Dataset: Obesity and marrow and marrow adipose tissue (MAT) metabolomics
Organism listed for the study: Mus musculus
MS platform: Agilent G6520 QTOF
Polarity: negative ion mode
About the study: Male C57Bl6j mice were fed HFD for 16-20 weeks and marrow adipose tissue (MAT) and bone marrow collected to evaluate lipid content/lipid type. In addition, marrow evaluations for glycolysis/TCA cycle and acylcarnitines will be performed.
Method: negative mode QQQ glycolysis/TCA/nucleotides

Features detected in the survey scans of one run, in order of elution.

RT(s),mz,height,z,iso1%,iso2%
1116,543.296,8.4e2,-,-,-
1117,446.239,1.3e3,-,-,-
1117,471.263,9.1e2,-,-,-
1117,545.292,8.3e2,-,-,-
1117,404.998,8.2e2,-,-,-
1117,591.328,7.6e2,-,-,-
1118,136.938,1.4e3,-,-,-
1118,389.125,1.2e3,-,-,-
1118,288.069,1.2e3,-,-,-
1119,348.883,1.1e3,-,-,-
1119,270.919,1.1e3,-,-,-
1120,352.861,9.1e2,-,-,-
1120,432.257,8.5e2,-,-,-
1121,119.018,1.4e3,-,-,-
1121,334.814,7.6e2,-,-,-
1123,316.068,1.1e3,-,-,-
1123,546.315,1.1e3,-,-,-
1123,518.285,9.0e2,-,-,-
1123,565.274,8.5e2,-,-,-
1124,505.282,1.7e3,-,-,-
1125,514.298,9.7e2,-,-,-
1125,346.100,8.2e2,-,-,-
1125,174.061,7.6e2,-,-,-
1126,531.304,1.3e3,-,-,-
1126,458.228,9.5e2,-,-,-
1126,545.299,8.8e2,-,-,-
1127,253.017,1.2e3,-,-,-
1127,196.999,7.7e2,-,-,-
1128,434.299,1.5e3,-,-,-
1128,288.071,1.0e3,-,-,-
1128,445.240,1.0e3,-,-,-
1129,346.880,1.8e3,-,-,-
1129,276.053,1.2e3,-,-,-
1129,637.351,1.2e3,-,-,-
1129,276.935,1.2e3,-,-,-
1129,543.290,8.8e2,-,-,-
1129,375.187,7.8e2,-,-,-
1130,299.823,1.8e3,-,-,-
1130,502.269,1.6e3,-,-,-
1130,293.894,1.5e3,-,-,-
1130,527.282,1.3e3,-,-,-
1130,663.352,1.1e3,-,-,-
1130,372.137,8.6e2,-,-,-
1131,256.239,1.6e3,-,-,-
1131,331.106,1.6e3,-,-,-
1131,474.258,1.1e3,-,-,-
1131,233.063,1.0e3,-,-,-
1131,214.917,1.0e3,-,-,-
1131,519.277,8.5e2,-,-,-
1131,208.071,8.0e2,-,-,-
1131,195.035,7.9e2,-,-,-
1131,664.341,7.9e2,-,-,-
1132,212.932,1.6e3,-,-,-
1132,418.232,1.4e3,-,-,-
1132,329.096,1.3e3,-,-,-
1132,348.883,9.8e2,-,-,-
1132,335.804,9.6e2,-,-,-
1132,420.232,8.8e2,-,-,-
1132,357.000,8.6e2,-,-,-
1133,403.000,1.4e3,-,-,-
1133,309.105,1.3e3,-,-,-
1133,235.927,8.2e2,-,-,-
1134,250.985,1.8e3,-,-,-
1134,446.244,1.6e3,-,-,-
1135,432.268,7.9e2,-,-,-
1136,209.066,1.1e3,-,-,-
1136,459.310,9.1e2,-,-,-
1136,275.225,7.6e2,-,-,-
1137,341.035,1.1e3,-,-,-
1137,435.291,1.0e3,-,-,-
1137,581.364,9.7e2,-,-,-
1137,367.888,8.3e2,-,-,-
1137,518.292,7.8e2,-,-,-
1138,326.025,1.4e3,-,-,-
1139,486.257,1.6e3,-,-,-
1139,360.145,7.7e2,-,-,-
1140,532.318,1.5e3,-,-,-
1141,621.331,8.0e2,-,-,-
1142,338.900,1.4e3,-,-,-
1142,673.348,1.4e3,-,-,-
1142,545.298,9.4e2,-,-,-
1145,347.091,1.8e3,-,-,-
1145,348.884,9.4e2,-,-,-
1145,476.339,8.6e2,-,-,-
1145,230.918,8.2e2,-,-,-
1145,528.297,7.7e2,-,-,-
1146,477.273,1.2e3,-,-,-
1146,253.018,1.1e3,-,-,-
1146,304.065,1.1e3,-,-,-
1146,532.313,9.5e2,-,-,-
1146,358.159,8.2e2,-,-,-
1147,390.256,1.2e3,-,-,-
1147,474.253,1.1e3,-,-,-
1147,432.267,8.3e2,-,-,-
1147,581.350,7.8e2,-,-,-
1148,531.302,1.5e3,-,-,-
1148,491.273,1.5e3,-,-,-
1148,317.097,1.2e3,-,-,-
1148,605.349,1.0e3,-,-,-
1150,389.127,1.1e3,-,-,-
1150,516.291,9.7e2,-,-,-
1150,195.036,7.9e2,-,-,-
1150,328.960,7.7e2,-,-,-
1151,506.300,9.5e2,-,-,-
1151,372.141,9.3e2,-,-,-
1152,544.307,9.3e2,-,-,-
1152,605.343,8.0e2,-,-,-
1155,477.267,1.1e3,-,-,-
1156,446.239,1.8e3,-,-,-
1156,447.270,1.4e3,-,-,-
1156,408.286,1.3e3,-,-,-
1156,440.033,1.0e3,-,-,-
1156,514.296,1.0e3,-,-,-
1156,419.278,9.3e2,-,-,-
1158,375.186,8.5e2,-,-,-
1159,499.283,1.4e3,-,-,-
1159,272.887,1.3e3,-,-,-
1159,135.895,7.6e2,-,-,-
1160,208.075,9.5e2,-,-,-
1160,617.348,9.1e2,-,-,-
1161,329.095,1.3e3,-,-,-
1161,545.305,7.6e2,-,-,-
1162,727.363,1.2e3,-,-,-
1162,209.066,1.1e3,-,-,-
1162,415.183,8.6e2,-,-,-
1162,431.189,8.0e2,-,-,-
1163,517.288,1.6e3,-,-,-
1163,516.295,9.2e2,-,-,-
1163,458.226,8.8e2,-,-,-
1164,316.066,1.5e3,-,-,-
1164,420.234,8.9e2,-,-,-
1164,474.847,8.1e2,-,-,-
1164,581.362,8.1e2,-,-,-
1164,334.140,7.7e2,-,-,-
1165,445.247,1.2e3,-,-,-
1165,471.263,1.1e3,-,-,-
1165,474.264,9.7e2,-,-,-
1165,421.223,9.5e2,-,-,-
1166,420.227,8.3e2,-,-,-
1166,352.864,8.3e2,-,-,-
1167,233.062,1.1e3,-,-,-
1167,195.040,9.1e2,-,-,-
1167,275.107,8.7e2,-,-,-
1167,621.331,7.8e2,-,-,-
1168,221.845,1.4e3,-,-,-
1168,418.233,1.4e3,-,-,-
1169,270.900,1.0e3,-,-,-
1169,528.294,8.1e2,-,-,-
1170,531.308,1.3e3,-,-,-
1170,348.882,1.0e3,-,-,-
1170,390.131,9.4e2,-,-,-
1170,636.361,8.9e2,-,-,-
1170,352.859,8.3e2,-,-,-
1170,332.133,8.1e2,-,-,-
1170,272.890,8.1e2,-,-,-
1171,519.277,8.2e2,-,-,-
1171,364.242,8.1e2,-,-,-
1173,119.017,1.4e3,-,-,-
1173,459.312,9.3e2,-,-,-
1174,419.215,1.3e3,-,-,-
1174,446.246,1.2e3,-,-,-
1174,459.298,8.8e2,-,-,-
1175,637.349,1.2e3,-,-,-
1175,260.920,8.6e2,-,-,-
1175,681.354,7.8e2,-,-,-
1176,502.268,1.5e3,-,-,-
1176,435.288,1.0e3,-,-,-
1177,519.283,8.1e2,-,-,-
1178,486.258,1.4e3,-,-,-
1178,221.845,1.3e3,-,-,-
1178,665.342,7.7e2,-,-,-
1179,579.334,1.1e3,1,54,-
1179,500.274,7.9e2,-,-,-
1180,250.982,1.8e3,-,-,-
1180,194.910,1.3e3,-,-,-
1180,341.033,8.9e2,-,-,-
1180,518.294,8.0e2,-,-,-
1182,517.284,1.7e3,-,-,-
1182,233.065,1.2e3,-,-,-
1182,697.354,1.1e3,-,-,-
1182,195.036,9.8e2,-,-,-
1183,326.026,1.4e3,-,-,-
1183,699.359,9.6e2,-,-,-
1184,416.272,1.1e3,-,-,-
1184,389.126,1.1e3,-,-,-
1185,260.922,1.1e3,-,-,-
1185,544.306,8.7e2,-,-,-
1185,506.298,7.9e2,-,-,-
1186,445.240,1.3e3,-,-,-
1186,663.350,1.1e3,-,-,-
1186,288.071,1.1e3,-,-,-
1186,475.275,1.1e3,-,-,-
1186,276.055,1.0e3,-,-,-
1186,261.065,9.7e2,-,-,-
1186,390.135,8.9e2,-,-,-
1186,291.102,8.7e2,-,-,-
1186,617.350,7.6e2,-,-,-
1187,514.295,1.0e3,-,-,-
1187,527.283,8.9e2,-,-,-
1187,500.270,7.6e2,-,-,-
1188,460.238,1.0e3,-,-,-
1188,332.139,9.6e2,-,-,-
1188,519.275,8.2e2,-,-,-
1188,315.907,7.6e2,-,-,-
1189,348.882,1.2e3,-,-,-
1189,338.902,1.1e3,-,-,-
1189,346.097,8.9e2,-,-,-
1191,304.067,9.6e2,-,-,-
1191,459.312,8.6e2,-,-,-
1192,284.270,1.3e3,-,-,-
1192,527.281,9.5e2,-,-,-
1193,259.925,1.7e3,-,-,-
1193,446.242,1.6e3,-,-,-
1193,477.271,1.4e3,-,-,-
1193,516.290,1.0e3,-,-,-
1193,528.299,1.0e3,-,-,-
1193,275.107,9.0e2,-,-,-
1193,416.276,8.8e2,-,-,-
1194,317.095,1.1e3,-,-,-
1195,304.065,1.1e3,-,-,-
1195,191.021,9.0e2,-,-,-
1195,291.097,7.7e2,-,-,-
1195,664.340,7.7e2,-,-,-
1196,499.283,1.4e3,-,-,-
1196,276.051,1.3e3,-,-,-
1196,367.891,8.1e2,-,-,-
1196,591.333,7.8e2,-,-,-
1197,270.901,9.4e2,-,-,-
1197,500.263,7.8e2,-,-,-
1198,401.203,8.0e2,-,-,-
1198,208.074,8.0e2,-,-,-
1199,253.017,1.2e3,-,-,-
1199,380.908,7.7e2,-,-,-
1200,485.269,1.2e3,-,-,-
1200,341.036,1.0e3,-,-,-
1200,289.102,8.9e2,-,-,-
1200,403.188,8.9e2,-,-,-
1202,490.287,1.5e3,-,-,-
1203,464.272,1.2e3,-,-,-
1203,637.340,9.8e2,-,-,-
1204,346.100,7.6e2,-,-,-
1205,119.017,1.5e3,-,-,-
1205,331.102,1.2e3,-,-,-
1206,253.021,1.3e3,-,-,-
1207,261.060,1.6e3,-,-,-
1207,390.256,1.2e3,-,-,-
1207,485.266,1.2e3,-,-,-
1207,276.056,1.2e3,-,-,-
1207,445.248,1.1e3,-,-,-
1207,346.095,8.6e2,-,-,-
1207,459.309,8.4e2,-,-,-
1208,347.091,1.6e3,1,29,-
1208,531.305,1.3e3,-,-,-
1208,317.100,1.1e3,-,-,-
1209,348.883,9.0e2,-,-,-
1209,209.063,8.3e2,-,-,-
1210,289.091,8.9e2,-,-,-
1210,755.369,7.7e2,-,-,-
1211,389.123,1.3e3,-,-,-
1211,372.138,7.7e2,-,-,-
1212,291.096,8.6e2,-,-,-
1212,419.271,8.2e2,-,-,-
1212,506.293,7.9e2,-,-,-
1213,435.286,1.3e3,-,-,-
1213,447.267,1.0e3,-,-,-
1214,460.238,1.0e3,-,-,-
1215,764.055,1.8e3,1,43,-
1215,309.510,1.4e3,-,-,-
1215,194.907,7.8e2,-,-,-
1216,673.346,1.3e3,-,-,-
1217,591.329,9.1e2,-,-,-
1218,179.031,1.5e3,-,-,-
1218,519.287,7.6e2,-,-,-
1219,379.992,1.4e3,-,-,-
1219,425.096,8.6e2,-,-,-
1219,420.231,8.5e2,-,-,-
1220,199.046,1.6e3,-,-,-
1220,371.978,1.6e3,-,-,-
1220,129.021,1.4e3,-,-,-
1221,117.020,9.7e2,-,-,-
1221,581.359,7.9e2,1,46,-
1222,416.115,9.0e2,-,-,-
1222,147.031,8.4e2,-,-,-
1223,697.350,1.0e3,-,-,-
1223,581.367,8.8e2,1,41,-
1223,156.949,8.6e2,-,-,-
1223,195.035,8.1e2,-,-,-
1224,331.106,1.1e3,-,-,-
1224,419.276,7.7e2,-,-,-
1225,119.015,1.3e3,-,-,-
1225,253.019,1.0e3,-,-,-
1226,531.306,1.3e3,-,-,-
1227,152.988,1.1e3,-,-,-
1227,485.269,1.0e3,-,-,-
1227,380.909,8.4e2,-,-,-
1227,352.861,8.4e2,-,-,-
1228,249.115,9.1e2,-,-,-
1229,261.059,1.3e3,-,-,-
1230,635.361,1.7e3,-,-,-
1231,445.241,1.0e3,-,-,-
1231,460.240,9.5e2,-,-,-
1231,177.040,8.4e2,-,-,-
1231,591.331,7.8e2,-,-,-
1232,419.216,1.2e3,-,-,-
1232,253.012,9.9e2,-,-,-
1232,475.282,9.1e2,-,-,-
1232,579.335,8.6e2,-,-,-
1232,395.868,7.8e2,-,-,-
1233,447.273,1.2e3,-,-,-
1233,198.961,1.1e3,-,-,-
1233,259.821,1.0e3,-,-,-
1234,499.283,1.4e3,-,-,-
1234,637.349,1.2e3,-,-,-
1234,697.354,1.1e3,-,-,-
1234,474.258,1.0e3,-,-,-
1236,248.047,1.1e3,-,-,-
1236,516.295,1.0e3,-,-,-
1236,579.328,9.8e2,-,-,-
1237,316.067,1.3e3,-,-,-
1237,329.097,1.3e3,-,-,-
1237,477.266,1.2e3,-,-,-
1237,506.297,9.6e2,-,-,-
1237,474.845,8.7e2,1,34,-
1238,250.983,1.3e3,-,-,-
1238,329.926,1.1e3,-,-,-
1238,233.062,9.0e2,-,-,-
1239,209.066,9.9e2,-,-,-
1239,288.070,9.0e2,-,-,-
1240,390.128,8.6e2,-,-,-
1240,289.103,8.0e2,-,-,-
1240,545.296,7.8e2,-,-,-
1241,326.026,1.1e3,-,-,-
1242,546.315,1.2e3,-,-,-
1242,432.268,8.7e2,-,-,-
1243,579.333,1.1e3,-,-,-
1243,502.275,1.1e3,-,-,-
1243,390.253,1.1e3,-,-,-
1243,445.249,9.8e2,-,-,-
1243,304.066,9.5e2,-,-,-
1243,332.135,7.6e2,-,-,-
1244,460.241,1.1e3,-,-,-
1244,177.043,8.4e2,-,-,-
1245,259.817,8.9e2,-,-,-
1246,352.862,7.6e2,-,-,-
1247,516.295,9.3e2,-,-,-
1247,346.097,7.9e2,-,-,-
1248,445.253,1.0e3,-,-,-
1248,253.015,9.2e2,-,-,-
1249,472.249,1.5e3,-,-,-
1249,506.296,1.1e3,-,-,-
1250,446.240,1.4e3,-,-,-
1250,699.359,8.6e2,-,-,-
1250,270.935,8.1e2,-,-,-
1250,420.229,7.7e2,-,-,-
1251,581.361,7.7e2,-,-,-
1252,389.124,1.2e3,-,-,-
1252,249.116,8.2e2,-,-,-
1252,358.162,7.9e2,-,-,-
1252,486.261,1.3e3,-,-,-
1252,309.105,1.1e3,-,-,-
1252,514.294,8.3e2,-,-,-
1252,543.294,8.1e2,-,-,-
1252,390.130,7.8e2,-,-,-
1253,546.318,1.3e3,-,-,-
1253,331.921,1.0e3,-,-,-
1253,299.825,1.0e3,-,-,-
1253,663.357,8.9e2,-,-,-
1253,275.223,8.1e2,-,-,-
1254,531.307,1.5e3,-,-,-
1255,119.019,1.3e3,-,-,-
1256,276.052,1.0e3,-,-,-
1256,727.366,9.5e2,-,-,-
1257,331.104,1.2e3,-,-,-
1257,309.102,1.0e3,-,-,-
1257,395.872,9.0e2,-,-,-
1257,221.847,8.1e2,-,-,-
1257,663.349,7.9e2,-,-,-
1258,472.254,1.5e3,-,-,-
1258,499.283,1.3e3,-,-,-
1258,348.881,9.5e2,-,-,-
1258,581.351,7.9e2,-,-,-
1259,347.090,1.8e3,-,-,-
1259,198.957,1.6e3,-,-,-
1259,446.245,1.2e3,-,-,-
1260,253.016,1.1e3,-,-,-
1260,475.275,8.8e2,-,-,-
1260,544.305,8.8e2,-,-,-
1261,637.343,1.1e3,-,-,-
1261,249.115,8.1e2,-,-,-
1261,458.223,7.6e2,-,-,-
1263,531.311,1.2e3,-,-,-
1264,390.258,1.2e3,-,-,-
1264,326.023,1.2e3,-,-,-
1264,445.248,1.1e3,-,-,-
1264,471.259,1.0e3,-,-,-
1265,329.092,1.1e3,-,-,-
1265,581.360,8.2e2,-,-,-
1265,358.156,8.2e2,-,-,-
1266,434.300,1.8e3,-,-,-
1266,502.267,1.3e3,-,-,-
